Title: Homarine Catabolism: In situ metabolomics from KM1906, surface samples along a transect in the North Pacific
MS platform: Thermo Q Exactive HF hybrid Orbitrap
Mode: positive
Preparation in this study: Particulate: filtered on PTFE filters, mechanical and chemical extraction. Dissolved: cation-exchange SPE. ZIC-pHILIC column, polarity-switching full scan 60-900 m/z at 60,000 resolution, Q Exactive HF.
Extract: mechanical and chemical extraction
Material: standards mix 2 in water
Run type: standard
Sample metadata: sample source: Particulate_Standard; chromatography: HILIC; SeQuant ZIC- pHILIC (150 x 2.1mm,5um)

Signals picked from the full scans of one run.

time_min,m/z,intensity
0.08,214.090,2.2e8
0.08,158.027,2.3e7
0.08,231.116,1.7e7
0.08,141.001,8.6e6
0.08,95.050,4.6e6
0.08,212.074,2.0e6
0.08,77.039,1.7e6
0.08,228.069,1.1e6
0.08,105.045,9.0e5
0.08,171.149,6.9e5
0.08,219.048,4.3e5
0.08,170.027,2.6e5
0.09,113.108,9.1e7
0.09,74.097,2.6e7
0.09,123.041,2.5e7
0.09,72.081,1.6e7
0.09,88.076,1.6e7
0.09,114.092,7.1e6
0.09,100.025,6.7e6
0.09,116.107,6.6e6
0.09,112.076,5.1e6
0.09,70.066,4.5e6
0.09,94.046,4.0e6
0.09,141.051,4.0e6
0.09,259.148,3.7e6
0.09,124.041,3.1e6
0.09,181.031,2.8e6
0.09,87.092,2.2e6
0.09,131.118,1.8e6
0.09,97.077,1.6e6
0.09,85.077,1.4e6
0.09,224.037,1.3e6
0.09,84.012,1.2e6
0.09,100.113,1.1e6
0.09,94.066,1.1e6
0.09,102.128,1.1e6
0.09,86.061,1.0e6
0.09,155.982,1.0e6
0.09,183.029,8.0e5
0.09,210.059,7.3e5
0.09,182.032,6.8e5
0.09,80.050,6.7e5
0.09,118.035,6.6e5
0.09,99.092,3.1e5
0.09,90.092,2.8e5
0.09,73.533,2.7e5
0.09,94.547,2.4e5
0.09,84.081,2.3e5
0.09,129.102,2.1e5
0.09,109.076,2.0e5
0.11,164.067,4.9e6
0.11,139.018,1.3e6
0.11,94.546,4.1e5
0.12,93.022,3.3e5
0.14,75.100,4.0e5
0.14,383.400,3.8e5
0.14,89.108,2.1e5
0.15,324.077,6.2e5
0.17,339.265,4.7e5
0.18,309.041,8.2e5
0.18,194.085,5.7e5
0.18,284.197,5.4e5
0.18,520.356,2.2e5
0.20,341.104,1.5e6
0.25,296.046,1.0e7
0.25,269.035,1.1e6
0.34,94.066,2.2e5
0.38,87.092,2.8e5
0.46,125.071,2.5e5
0.72,369.135,1.9e5
0.77,102.092,2.0e5
1.11,62.061,2.4e5
1.18,125.071,2.3e5
1.24,354.051,2.1e5
1.32,265.004,5.6e5
1.36,139.123,2.1e5
1.47,547.250,4.1e5
1.47,592.308,2.4e5
1.49,396.259,3.9e5
1.50,352.233,3.4e6
1.50,380.265,3.3e5
1.50,335.207,3.1e5
1.53,418.192,8.3e5
1.53,463.250,6.3e5
1.53,408.223,3.4e5
1.53,380.192,2.3e5
1.53,376.181,2.1e5
1.53,489.229,2.0e5
1.55,404.207,4.7e5
1.55,308.207,4.4e5
1.55,387.180,4.1e5
1.55,444.171,3.3e5
1.55,432.238,3.2e5
1.58,159.102,3.5e5
1.59,259.123,7.2e5
1.59,205.144,2.8e5
1.59,276.144,2.0e5
1.61,234.134,8.6e5
1.61,248.113,5.5e5
1.61,234.097,3.8e5
